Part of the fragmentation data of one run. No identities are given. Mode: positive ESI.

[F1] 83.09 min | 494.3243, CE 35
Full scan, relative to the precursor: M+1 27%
{"peakList": [[183.9837, 291], [185.0998, 50], [476.3952, 597], [477.4105, 999]]}

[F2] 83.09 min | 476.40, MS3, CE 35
{"peakList": [[281.4339, 48], [417.3184, 999]]}

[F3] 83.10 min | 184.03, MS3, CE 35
{"peakList": [[59.9009, 59], [85.9429, 999], [124.8312, 411], [166.0458, 54]]}

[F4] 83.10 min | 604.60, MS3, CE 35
{"peakList": [[174.9986, 208], [178.3227, 302], [191.2021, 119], [222.1743, 254], [235.4611, 298], [243.3259, 169], [245.2979, 595], [263.8770, 438], [265.1474, 999], [266.5154, 569], [283.5352, 208], [303.5314, 238], [304.4700, 267], [319.7471, 943], [320.4197, 519], [326.6824, 220], [336.9105, 419], [482.0914, 120]]}

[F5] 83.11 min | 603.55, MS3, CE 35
{"peakList": [[184.8699, 464], [283.2672, 818], [319.4000, 999], [529.8510, 623], [550.8627, 667]]}

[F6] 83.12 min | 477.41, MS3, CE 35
{"peakList": [[417.4128, 262], [418.3288, 999]]}

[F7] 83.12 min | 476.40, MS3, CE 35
{"peakList": [[282.0762, 59], [417.3038, 999], [418.2542, 597]]}

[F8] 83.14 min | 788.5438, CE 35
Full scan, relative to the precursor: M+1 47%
{"peakList": [[603.5568, 214], [604.5875, 999]]}

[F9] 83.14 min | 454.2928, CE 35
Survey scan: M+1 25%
{"peakList": [[313.2610, 999], [436.3389, 53]]}

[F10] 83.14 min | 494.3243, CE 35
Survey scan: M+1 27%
{"peakList": [[184.0312, 331], [185.1028, 55], [476.4031, 778], [477.4269, 999]]}

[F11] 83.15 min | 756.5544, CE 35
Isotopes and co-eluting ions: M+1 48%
{"peakList": [[309.0462, 805], [313.3604, 731], [395.3792, 939], [462.7772, 731], [479.5335, 492], [501.4556, 999], [502.1506, 905], [519.6799, 479], [615.5898, 952], [697.1022, 701], [699.4252, 702], [703.4796, 435]]}

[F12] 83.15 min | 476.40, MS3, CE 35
{"peakList": [[417.3580, 999]]}

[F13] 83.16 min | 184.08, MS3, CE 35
{"peakList": [[86.0061, 999], [104.1135, 76], [125.0123, 184], [166.0488, 80]]}

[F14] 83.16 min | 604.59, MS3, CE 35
{"peakList": [[186.9667, 306], [188.1991, 99], [245.1053, 109], [249.9525, 310], [263.1346, 386], [264.3618, 168], [265.3298, 999], [266.4447, 109], [276.1907, 303], [283.4830, 183], [302.4976, 93], [303.3174, 93], [319.0032, 114], [320.2969, 105], [322.3430, 320], [341.3560, 314], [389.4429, 114], [530.8234, 78], [548.3959, 193]]}

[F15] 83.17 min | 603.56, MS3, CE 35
{"peakList": [[177.1183, 417], [191.2162, 240], [201.3157, 346], [203.4906, 450], [218.8469, 359], [236.8824, 119], [249.1196, 500], [257.0607, 166], [263.3525, 166], [265.3834, 999], [279.0394, 607], [319.3112, 537], [341.3456, 222], [505.2779, 317], [513.4175, 220], [547.5952, 196]]}

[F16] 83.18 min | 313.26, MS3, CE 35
{"peakList": [[95.0218, 90], [97.1528, 43], [109.0538, 170], [111.0186, 43], [123.0400, 146], [124.9616, 48], [137.0502, 124], [138.9323, 50], [151.0968, 43], [164.9476, 50], [201.1299, 41], [221.1998, 136], [239.0712, 392], [257.2576, 999]]}

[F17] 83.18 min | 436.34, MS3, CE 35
{"peakList": [[143.8873, 242], [312.9250, 47], [393.2072, 999], [407.4178, 84], [408.1693, 98]]}

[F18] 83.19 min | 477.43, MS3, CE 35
{"peakList": [[417.2971, 163], [418.3319, 999]]}

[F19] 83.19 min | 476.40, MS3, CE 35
{"peakList": [[162.8915, 60], [417.2242, 999], [418.3055, 495]]}

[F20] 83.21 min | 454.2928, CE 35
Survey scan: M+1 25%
{"peakList": [[313.2882, 999], [436.1922, 72]]}

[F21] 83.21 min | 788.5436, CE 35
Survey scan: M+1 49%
{"peakList": [[603.4901, 702], [604.5389, 999], [690.4970, 43]]}

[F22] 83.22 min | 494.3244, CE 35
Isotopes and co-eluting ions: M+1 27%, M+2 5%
{"peakList": [[183.9906, 293], [476.3971, 999], [477.4665, 913]]}

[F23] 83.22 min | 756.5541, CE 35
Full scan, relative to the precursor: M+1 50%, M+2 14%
{"peakList": [[314.6677, 178], [411.4393, 196], [478.4691, 270], [486.3063, 224], [496.0128, 529], [497.7305, 196], [503.4570, 207], [518.6509, 133], [519.6960, 219], [538.1578, 188], [555.3425, 500], [719.2662, 454], [721.2757, 259], [734.8027, 999], [739.0226, 305], [740.4202, 799]]}

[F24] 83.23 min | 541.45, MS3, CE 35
{"peakList": [[167.4362, 213], [371.0803, 660], [379.3798, 999]]}

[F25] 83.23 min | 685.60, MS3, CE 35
{"peakList": [[265.4151, 75], [289.5521, 74], [502.6118, 295], [523.5812, 45], [626.3608, 999]]}

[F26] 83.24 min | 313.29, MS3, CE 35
{"peakList": [[95.0025, 242], [96.9903, 110], [102.9299, 49], [109.0443, 193], [111.0734, 69], [122.9880, 258], [124.8879, 92], [136.9600, 126], [138.8687, 48], [150.9850, 59], [221.1333, 106], [239.1285, 449], [257.1996, 999]]}

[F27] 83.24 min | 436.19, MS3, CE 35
{"peakList": [[320.5923, 119], [390.3809, 92], [392.6953, 622], [393.3380, 999], [417.4360, 100]]}

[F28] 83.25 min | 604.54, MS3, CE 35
{"peakList": [[178.0480, 68], [214.2986, 342], [264.2566, 87], [265.3526, 429], [266.2278, 180], [267.3365, 238], [283.3730, 216], [285.4254, 54], [301.5466, 71], [319.3556, 999], [320.4621, 315], [321.2255, 42], [432.1565, 134], [529.6809, 117], [530.5898, 265], [548.6885, 103]]}

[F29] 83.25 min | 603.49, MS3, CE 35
{"peakList": [[193.1799, 82], [201.2179, 57], [221.2768, 123], [235.5265, 71], [245.1907, 63], [249.0925, 98], [263.4325, 134], [265.4257, 999], [277.2026, 50], [279.5240, 93], [319.5408, 130], [323.7207, 86], [325.5002, 121], [339.3073, 54], [341.1694, 61], [493.8348, 87], [511.5477, 50], [529.2626, 61], [529.8734, 81], [537.1335, 122], [585.1926, 146]]}

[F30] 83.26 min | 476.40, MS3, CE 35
{"peakList": [[163.0908, 47], [281.3783, 59], [417.2692, 999], [418.4015, 424]]}

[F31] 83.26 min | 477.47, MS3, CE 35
{"peakList": [[282.4749, 44], [417.4186, 74], [418.3697, 999]]}

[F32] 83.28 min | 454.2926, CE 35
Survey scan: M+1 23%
{"peakList": [[313.2890, 999], [436.2661, 72]]}

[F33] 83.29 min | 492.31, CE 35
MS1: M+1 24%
{"peakList": [[337.3446, 872], [474.2187, 999]]}

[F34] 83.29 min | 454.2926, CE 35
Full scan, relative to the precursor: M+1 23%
{"peakList": [[313.3114, 999], [314.3635, 492], [436.1774, 83], [437.2953, 42]]}

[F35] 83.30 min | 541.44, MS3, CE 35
{"peakList": [[273.8351, 206], [404.8317, 999]]}

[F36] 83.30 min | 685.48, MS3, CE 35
{"peakList": [[264.3716, 122], [497.3932, 97], [502.5614, 124], [516.4089, 131], [626.4174, 999]]}

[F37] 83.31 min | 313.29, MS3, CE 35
{"peakList": [[94.9382, 131], [96.9105, 78], [98.6975, 50], [108.9923, 238], [111.0299, 43], [122.9501, 172], [124.9843, 98], [131.1115, 45], [137.0014, 95], [150.9949, 59], [165.1362, 51], [187.0431, 43], [221.1533, 73], [239.1011, 488], [257.2912, 999]]}

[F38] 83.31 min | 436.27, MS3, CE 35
{"peakList": [[282.2008, 99], [391.3965, 226], [393.1759, 999], [418.2867, 252]]}

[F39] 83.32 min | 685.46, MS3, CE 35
{"peakList": [[239.4988, 48], [484.6416, 117], [502.4727, 384], [516.3610, 141], [544.2748, 212], [626.3520, 999], [679.6245, 60]]}

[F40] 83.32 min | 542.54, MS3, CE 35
{"peakList": [[321.0575, 999], [428.9594, 721]]}

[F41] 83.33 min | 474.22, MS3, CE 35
{"peakList": [[160.9518, 286], [233.3035, 524], [320.2791, 362], [389.6895, 476], [417.4164, 490], [446.4085, 999]]}

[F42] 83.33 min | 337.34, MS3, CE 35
{"peakList": [[108.9730, 153], [119.1062, 270], [121.0635, 288], [122.9706, 273], [132.9969, 288], [135.0883, 262], [137.0653, 228], [144.9631, 134], [147.0461, 222], [149.1168, 862], [156.9956, 128], [161.1024, 209], [163.2049, 263], [174.9581, 416], [177.1317, 418], [189.1885, 431], [191.1044, 134], [203.1748, 384], [207.1888, 190], [221.1107, 212], [231.1192, 135], [245.2181, 431], [249.3253, 140], [261.4006, 168], [263.1268, 999], [273.2282, 143], [277.2516, 112], [319.2831, 579]]}

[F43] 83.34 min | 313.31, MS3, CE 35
{"peakList": [[94.8378, 164], [96.9505, 105], [109.0288, 181], [111.0879, 92], [117.1179, 58], [123.0389, 191], [125.0152, 86], [135.1048, 49], [137.0881, 187], [151.0287, 64], [165.0368, 45], [179.1974, 41], [221.0545, 71], [239.0869, 509], [257.2448, 999]]}

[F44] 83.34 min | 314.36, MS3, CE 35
{"peakList": [[94.8818, 41], [96.0222, 141], [108.9342, 124], [109.9735, 118], [122.8212, 62], [123.9840, 94], [125.0324, 82], [125.9793, 42], [127.1753, 44], [138.2659, 86], [151.8619, 55], [173.0374, 63], [201.0828, 49], [222.2127, 102], [239.3074, 127], [240.0859, 465], [257.1797, 169], [258.2701, 999]]}

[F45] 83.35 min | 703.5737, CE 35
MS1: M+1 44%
{"peakList": [[347.2946, 63], [541.4650, 615], [542.4133, 142], [626.5218, 155], [685.4680, 999]]}

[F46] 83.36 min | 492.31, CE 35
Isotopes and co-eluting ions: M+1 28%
{"peakList": [[337.3003, 918], [474.2151, 999]]}

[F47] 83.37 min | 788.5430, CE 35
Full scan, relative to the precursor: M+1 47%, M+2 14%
{"peakList": [[603.5694, 999]]}

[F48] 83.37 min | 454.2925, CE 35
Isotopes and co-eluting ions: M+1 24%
{"peakList": [[313.2823, 999], [314.2799, 392], [436.1668, 82]]}

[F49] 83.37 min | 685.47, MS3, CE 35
{"peakList": [[264.1476, 132], [502.6451, 47], [549.4640, 95], [626.3948, 999]]}

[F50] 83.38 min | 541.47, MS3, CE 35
{"peakList": [[329.9967, 999], [379.7567, 279]]}

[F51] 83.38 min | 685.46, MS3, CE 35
{"peakList": [[264.2364, 99], [502.5349, 65], [516.3414, 190], [626.4661, 999]]}

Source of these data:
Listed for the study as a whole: food metagenome, blank sample
Acquired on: LTQ-FT (Thermo Fisher Scientific)
Sample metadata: organism: food metagenome; food: Bread
Project: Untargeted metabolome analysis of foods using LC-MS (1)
